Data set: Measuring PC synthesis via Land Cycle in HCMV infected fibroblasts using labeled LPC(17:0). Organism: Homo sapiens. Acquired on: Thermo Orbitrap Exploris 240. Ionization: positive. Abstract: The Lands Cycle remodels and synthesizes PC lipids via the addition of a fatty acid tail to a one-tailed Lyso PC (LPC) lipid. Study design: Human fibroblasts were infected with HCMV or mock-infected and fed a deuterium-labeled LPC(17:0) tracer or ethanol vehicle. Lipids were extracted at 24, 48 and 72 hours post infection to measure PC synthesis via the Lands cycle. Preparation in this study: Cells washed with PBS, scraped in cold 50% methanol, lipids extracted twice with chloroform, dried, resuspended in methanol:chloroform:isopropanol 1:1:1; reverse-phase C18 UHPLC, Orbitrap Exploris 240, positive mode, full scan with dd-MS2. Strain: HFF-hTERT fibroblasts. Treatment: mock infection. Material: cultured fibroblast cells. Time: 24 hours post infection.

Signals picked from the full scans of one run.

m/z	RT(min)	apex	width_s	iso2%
256.8207	1.46	1.1e5	23	-
432.6936	1.47	1.9e5	18	-
428.6995	1.47	9.0e4	18	-
365.1055	1.48	1.3e5	15	-
374.7351	1.48	1.2e5	17	-
254.8236	1.48	1.1e5	12	-
809.4615	1.48	9.0e4	15	-
718.4672	1.48	7.3e4	4	-
548.6109	1.49	2.0e5	15	-
606.5696	1.49	1.9e5	14	-
430.6966	1.49	1.9e5	10	-
666.5254	1.49	1.6e5	15	-
372.7380	1.49	1.5e5	15	-
842.3981	1.49	1.4e5	13	-
771.5706	1.49	1.1e5	9	-
1016.2740	1.49	1.1e5	11	-
844.3952	1.49	8.9e4	15	-
807.4649	1.49	8.6e4	14	-
370.7412	1.49	8.2e4	21	-
962.3096	1.49	8.1e4	16	-
783.4786	1.49	7.7e4	11	-
752.7105	1.49	7.5e4	13	-
552.6049	1.49	7.5e4	14	-
773.5676	1.49	7.1e4	10	-
778.5231	1.49	6.7e4	13	-
376.7322	1.49	6.5e4	8	-
786.4367	1.50	2.5e5	20	-
774.5288	1.50	2.2e5	15	-
490.6522	1.50	2.0e5	16	-
546.6138	1.50	1.2e5	18	-
492.6494	1.50	1.2e5	13	-
902.3539	1.50	1.1e5	13	-
258.8178	1.50	8.5e4	23	-
662.5317	1.50	7.6e4	16	-
203.0526	1.50	7.2e4	21	-
1280.3296	1.50	7.0e4	9	-
486.6582	1.50	6.3e4	10	-
769.5736	1.51	1.9e5	14	-
960.3123	1.51	1.4e5	13	-
954.3220	1.51	1.2e5	11	-
668.5224	1.51	1.1e5	14	-
772.5317	1.52	3.3e5	14	-
777.4873	1.52	3.3e5	14	-
778.4488	1.52	2.5e5	18	-
770.5347	1.52	2.5e5	14	-
1310.0612	1.52	2.0e5	11	-
1312.0579	1.52	1.6e5	11	-
604.5727	1.52	1.5e5	11	-
838.4046	1.52	1.5e5	11	-
764.6188	1.52	1.5e5	13	-
781.4813	1.52	1.4e5	18	-
1301.1120	1.52	1.4e5	10	-
550.6079	1.52	1.3e5	16	-
608.3851	1.52	1.3e5	20	-
724.4838	1.52	1.3e5	10	61
610.5636	1.52	1.2e5	16	-
1291.2014	1.52	1.2e5	11	-
759.6628	1.52	8.8e4	12	-
753.6718	1.52	6.4e4	9	-
802.5071	1.52	6.3e4	18	-
780.4456	1.53	4.8e5	18	109
784.4396	1.53	4.3e5	16	-
775.4902	1.53	2.8e5	15	-
779.4842	1.53	2.6e5	11	-
1308.0645	1.53	2.3e5	11	-
958.3154	1.53	2.3e5	10	-
956.3183	1.53	2.1e5	10	-
1306.0678	1.53	2.1e5	9	-
488.6553	1.53	1.6e5	15	-
564.3589	1.53	1.6e5	18	-
776.5256	1.53	1.6e5	10	-
898.3599	1.53	1.5e5	14	-
1304.0714	1.53	1.4e5	9	-
520.3327	1.53	1.4e5	18	-
1300.1505	1.53	1.3e5	12	-
1296.1563	1.53	1.3e5	9	-
1293.1982	1.53	1.3e5	11	-
434.6907	1.53	1.2e5	20	-
896.3632	1.53	1.2e5	10	-
1014.2773	1.53	1.1e5	11	-
1295.1951	1.53	1.0e5	11	-
1314.0565	1.53	9.9e4	10	-
1283.2885	1.53	9.3e4	9	-
1290.2401	1.53	9.1e4	9	-
758.6271	1.53	8.7e4	14	-
1302.1485	1.53	8.6e4	11	-
1299.1159	1.53	8.5e4	12	-
1292.2384	1.53	7.7e4	10	-
1366.0241	1.53	6.7e4	8	-
1012.2804	1.53	6.5e4	14	-
1074.2343	1.53	6.4e4	6	-
836.4074	1.53	6.2e4	11	-
767.5765	1.54	2.3e5	10	-
765.5795	1.54	1.9e5	11	-
762.6218	1.54	1.7e5	9	-
840.4012	1.54	1.7e5	11	-
900.3567	1.54	1.6e5	12	-
1303.1089	1.54	1.5e5	10	-
757.6659	1.54	1.4e5	9	-
768.5380	1.54	1.4e5	15	-
664.5285	1.54	1.3e5	14	-
388.2543	1.54	1.3e5	20	-
1288.2440	1.54	1.2e5	8	-
1305.1061	1.54	1.2e5	12	-
788.4335	1.54	1.1e5	7	-
763.5825	1.54	1.1e5	13	-
1307.1038	1.54	1.0e5	10	-
1018.2710	1.54	1.0e5	10	-
1285.2852	1.54	8.9e4	9	-
1281.2905	1.54	8.6e4	9	-
1286.2470	1.54	8.3e4	13	-
804.5059	1.54	7.6e4	7	-
1294.1609	1.54	7.6e4	12	-
1289.2050	1.54	7.1e4	12	-
754.7076	1.54	6.8e4	10	-
652.4114	1.54	6.7e4	18	-
1279.2932	1.54	6.6e4	11	-
1278.3331	1.54	6.4e4	11	-
776.4518	1.54	6.4e4	11	-
773.4932	1.55	1.6e5	17	-
1298.1536	1.55	1.4e5	11	-
476.3065	1.55	1.3e5	19	-
760.6246	1.55	1.3e5	10	-
722.4872	1.55	1.1e5	11	-
1297.1931	1.55	1.1e5	8	-
633.5886	1.55	7.6e4	11	-
755.6688	1.56	1.2e5	11	-
313.2122	1.57	1.3e5	25	-
355.0629	1.57	6.4e4	21	-
432.2802	1.58	1.3e5	18	-
344.2278	1.58	9.2e4	18	-
1284.2501	1.58	7.5e4	9	-
1020.2684	1.58	7.3e4	9	-
766.6153	1.58	7.0e4	18	-
608.5666	1.59	1.5e5	16	-
357.0879	1.59	8.6e4	17	-
381.2361	1.62	1.5e5	23	-
255.0839	1.62	1.0e5	11	-
370.2952	1.63	3.3e5	22	-
357.2829	1.63	1.7e5	27	-
335.1059	1.63	1.3e5	16	-
232.0920	1.63	8.2e4	18	-
277.0682	1.63	7.5e4	17	-
223.0941	1.63	7.3e4	12	-
341.2435	1.64	3.4e5	23	-
425.0843	1.64	3.3e5	25	-
224.1257	1.64	3.1e5	19	-
447.1285	1.64	2.8e5	21	-
464.1551	1.64	2.0e5	21	-
420.1290	1.64	1.8e5	20	-
334.2224	1.64	1.1e5	20	-
283.1751	1.64	6.7e4	21	-
328.2312	1.64	6.6e4	13	-
281.0999	1.64	6.3e4	17	-
565.3626	1.67	6.8e4	15	-
469.1105	1.68	7.8e5	22	-
211.1134	1.68	2.5e5	21	-
257.0996	1.68	2.1e5	16	-
513.1365	1.68	1.8e5	24	-
367.2204	1.68	8.7e4	8	-
231.0839	1.68	8.2e4	18	-
241.0682	1.68	7.5e4	19	-
226.1050	1.68	7.2e4	18	-
508.1812	1.68	6.6e4	15	-
356.2796	1.69	8.1e5	20	-
252.1570	1.69	2.3e5	16	-
367.1322	1.69	1.9e5	26	-
273.1673	1.69	1.1e5	12	-
211.0941	1.69	1.1e5	12	-
331.2091	1.69	8.7e4	4	-
491.1549	1.70	7.4e4	11	-
470.1138	1.71	2.2e5	22	-
281.0482	1.71	1.5e5	13	-
427.2802	1.71	1.2e5	18	-
323.1851	1.71	6.3e4	9	-
617.1264	1.72	4.5e5	23	-
238.1413	1.72	4.1e5	20	-
309.1264	1.72	1.7e5	16	-
217.1071	1.72	1.2e5	25	-
387.0570	1.72	1.2e5	14	-
359.0259	1.72	8.3e4	12	-
474.0943	1.72	7.9e4	7	-
215.1253	1.72	7.0e4	13	-
227.0862	1.72	6.8e4	12	-
382.2204	1.72	6.4e4	11	-
241.1046	1.73	1.9e5	16	-
395.2517	1.73	1.9e5	14	-
662.1562	1.73	1.7e5	18	-
243.1203	1.73	8.0e4	9	-
364.1814	1.73	6.6e4	10	-
266.1726	1.74	5.1e5	16	-
657.2007	1.74	2.2e5	24	-
265.1047	1.74	6.6e4	11	-
596.1999	1.75	1.7e5	21	-
239.0890	1.75	1.2e5	14	-
389.2510	1.75	8.7e4	7	-
373.0414	1.75	7.1e4	15	-
233.0319	1.75	7.0e4	11	-
387.2936	1.75	6.5e4	13	-
410.9353	1.76	9.9e4	18	-
342.2470	1.76	8.3e4	16	-
364.9842	1.77	1.7e5	22	-
336.9529	1.77	1.6e5	29	-
262.9706	1.77	1.5e5	17	-
227.0402	1.77	8.6e4	15	-
253.1046	1.77	8.1e4	13	-
215.0402	1.77	6.7e4	12	-
219.1016	1.77	6.5e4	6	-
227.1835	1.77	6.2e4	7	-
217.0194	1.81	4.5e5	25	-
309.2271	1.81	1.0e5	17	-
431.0948	1.82	3.2e5	16	-
447.2927	1.82	2.4e5	6	-
892.2660	1.82	2.1e5	17	-
248.9549	1.82	9.8e4	18	-
409.2676	1.82	9.0e4	5	-
415.0884	1.82	7.5e4	7	-
479.0498	1.82	6.7e4	16	-
226.1801	1.83	4.6e5	19	-
332.9581	1.83	2.7e5	21	-
276.9861	1.83	2.1e5	25	-
897.2207	1.83	9.7e4	4	-
320.2068	1.83	7.2e4	22	-
849.2428	1.84	3.4e5	24	-
477.2265	1.84	3.4e5	13	-
411.2376	1.84	3.2e5	16	-
363.1778	1.84	2.6e5	16	-
436.2385	1.84	2.0e5	10	-
810.1716	1.84	1.4e5	6	-
622.1636	1.84	1.3e5	3	-
322.9373	1.84	1.1e5	4	-
438.9666	1.84	1.1e5	8	-
377.1569	1.84	1.1e5	8	-
411.0259	1.84	8.8e4	10	-
470.9926	1.84	8.5e4	18	-
612.1701	1.85	8.2e5	21	13
231.0351	1.85	8.1e5	25	-
656.1973	1.85	6.1e5	23	-
429.2482	1.85	5.9e5	14	-
245.0507	1.85	4.3e5	18	-
386.2903	1.85	2.7e5	14	-
853.1953	1.85	2.6e5	8	-
237.0758	1.85	2.5e5	29	-
346.9737	1.85	2.0e5	20	-
638.2207	1.85	2.0e5	6	-
639.1710	1.85	1.8e5	5	-
446.2749	1.85	1.5e5	5	-
201.0245	1.85	1.5e5	6	-
353.1166	1.85	1.4e5	29	-
595.1444	1.85	1.3e5	18	-
472.2712	1.85	1.3e5	7	-
492.1762	1.85	1.3e5	16	-
396.9199	1.85	9.5e4	11	-
418.2584	1.85	8.9e4	4	-
232.0345	1.85	8.8e4	14	-
474.1755	1.87	9.4e5	8	-
319.0331	1.87	5.6e5	23	-
305.0175	1.87	4.4e5	21	-
661.1528	1.87	4.4e5	18	-
333.0488	1.87	4.3e5	24	-
347.0643	1.87	4.2e5	23	-
568.1448	1.87	4.0e5	19	-
425.3108	1.87	3.1e5	11	-
213.0245	1.87	2.6e5	16	-
700.2238	1.87	2.4e5	23	-
295.0639	1.87	1.8e5	11	-
406.2800	1.87	1.7e5	15	-
203.0038	1.87	1.7e5	15	-
476.2298	1.87	1.5e5	5	-
505.3345	1.87	1.4e5	6	-
267.1759	1.87	1.3e5	10	-
518.2025	1.87	8.5e4	4	-
435.2353	1.88	6.8e5	13	-
809.1688	1.88	2.6e5	13	-
452.2336	1.88	2.5e5	13	-
305.1595	1.88	2.4e5	13	-
260.1726	1.88	2.4e5	13	-
350.9686	1.88	2.0e5	22	-
409.2219	1.88	1.1e5	8	-
461.2317	1.89	2.4e5	10	-
367.2690	1.89	2.1e5	14	-
318.9423	1.89	2.0e5	28	-
502.3848	1.89	1.4e5	25	-
430.2518	1.89	1.2e5	22	-
639.2243	1.89	1.0e5	4	-
447.0661	1.89	1.0e5	16	-
291.0018	1.90	3.1e5	22	-
618.1298	1.90	2.0e5	15	-
384.2955	1.90	1.6e5	24	-
283.1167	1.90	1.1e5	6	-
433.2194	1.90	1.1e5	15	-
395.2428	1.91	3.4e5	18	-
761.1909	1.91	2.0e5	13	-
423.2143	1.91	8.6e4	18	-
879.2108	1.92	7.5e5	11	-
501.3825	1.92	7.3e5	26	-
756.2556	1.92	2.7e5	14	-
403.1026	1.92	2.6e5	26	-
432.1263	1.92	2.4e5	16	-
339.1800	1.92	2.2e5	16	-
424.9510	1.92	1.7e5	13	-
393.0156	1.92	1.6e5	13	-
378.9999	1.92	1.3e5	18	-
413.2537	1.92	1.3e5	6	-
1085.3125	1.92	1.1e5	13	-
328.1448	1.93	6.2e5	15	-
483.3526	1.93	2.7e5	25	-
467.0737	1.93	2.5e5	13	-
388.1004	1.93	9.5e4	4	-
569.1480	1.94	1.3e5	24	-
573.1004	1.95	1.5e5	19	-
625.2368	1.95	9.6e4	10	-
432.0980	1.95	8.6e4	19	-
848.2395	1.96	6.9e5	23	-
755.2521	1.96	5.8e5	14	-
361.0801	1.96	1.6e5	31	-
574.2648	1.96	1.3e5	17	-
1001.2114	1.96	1.2e5	7	-
310.2364	1.96	1.1e5	11	-
309.1312	1.97	1.9e5	9	-
1045.2374	1.97	9.5e4	5	-
352.2458	1.97	9.4e4	3	-
1041.2854	1.98	3.3e5	28	-
333.1674	1.98	3.1e5	8	-
349.1234	1.98	3.1e5	16	-
274.2741	1.98	2.4e5	6	-
317.1724	1.98	2.1e5	6	-
354.2615	1.98	1.9e5	7	-
998.2624	1.98	1.7e5	13	-
1084.3084	1.98	1.6e5	21	-
366.2252	1.98	1.6e5	11	-
528.2226	1.98	1.5e5	20	-
277.1796	1.98	1.5e5	16	-
489.2262	1.98	1.2e5	7	-
293.1747	1.98	9.3e4	7	-
311.1853	1.99	7.0e5	7	-
880.2142	1.99	3.8e5	14	-
491.2617	1.99	1.8e5	6	-
237.1122	1.99	1.7e5	9	-
484.2699	1.99	1.6e5	3	-
369.1520	1.99	1.4e5	21	-
418.2596	1.99	7.7e4	3	-
259.1692	2.00	8.6e5	24	-
417.2248	2.00	2.1e5	14	-
472.2711	2.00	9.7e4	6	-
412.2412	2.00	8.8e4	6	-
215.0402	2.00	8.2e4	7	-
760.1873	2.01	4.4e5	21	-
997.2589	2.01	4.1e5	19	-
475.1498	2.01	2.1e5	27	-
396.2464	2.01	1.2e5	5	-
639.1697	2.01	1.2e5	11	-
818.3597	2.01	1.1e5	6	-
201.0245	2.01	1.1e5	8	-
344.2432	2.01	8.7e4	8	-
534.1964	2.01	8.4e4	5	-
723.3923	2.02	1.3e5	7	-
460.2142	2.02	1.3e5	8	-
458.2918	2.02	1.2e5	8	-
516.2226	2.03	3.1e5	22	-
952.2293	2.03	2.3e5	20	-
850.2465	2.03	9.4e4	9	-
484.2879	2.04	7.5e5	29	-
489.2431	2.04	7.4e5	11	-
524.3748	2.04	6.2e5	9	-
461.2105	2.04	6.1e5	9	-
847.3508	2.04	4.8e5	9	-
379.2480	2.04	4.0e5	23	-
456.3322	2.04	2.7e5	4	-
454.2970	2.04	2.6e5	5	-
209.1173	2.04	1.8e5	23	-
310.1334	2.04	1.5e5	7	-
523.3786	2.04	1.5e5	6	-
510.3598	2.04	1.2e5	5	-
1042.2880	2.04	1.1e5	9	-
435.2146	2.05	4.9e5	9	-
371.1011	2.05	1.2e5	9	-
503.2592	2.05	1.2e5	3	-
325.1911	2.05	9.7e4	4	-
517.1697	2.05	8.8e4	5	-
815.4922	2.06	1.7e5	9	-
477.1987	2.06	1.7e5	12	-
459.2522	2.06	1.3e5	8	-
505.2179	2.06	8.5e4	7	-
462.2138	2.07	1.6e5	8	-
541.3943	2.08	2.0e5	14	-
490.2470	2.08	1.8e5	9	-
312.1886	2.08	1.5e5	11	-
560.4269	2.08	1.3e5	10	-
996.2553	2.11	7.5e5	31	-
324.1886	2.11	4.9e5	15	-
499.3823	2.11	4.2e5	12	-
207.0652	2.11	2.6e5	14	-
465.0323	2.11	2.2e5	4	-
848.3545	2.11	2.1e5	9	-
525.3785	2.11	1.7e5	12	-
496.3631	2.11	9.5e4	3	-
488.2474	2.12	3.2e5	9	-
413.2536	2.12	1.1e5	7	-
310.2365	2.12	8.1e4	3	-
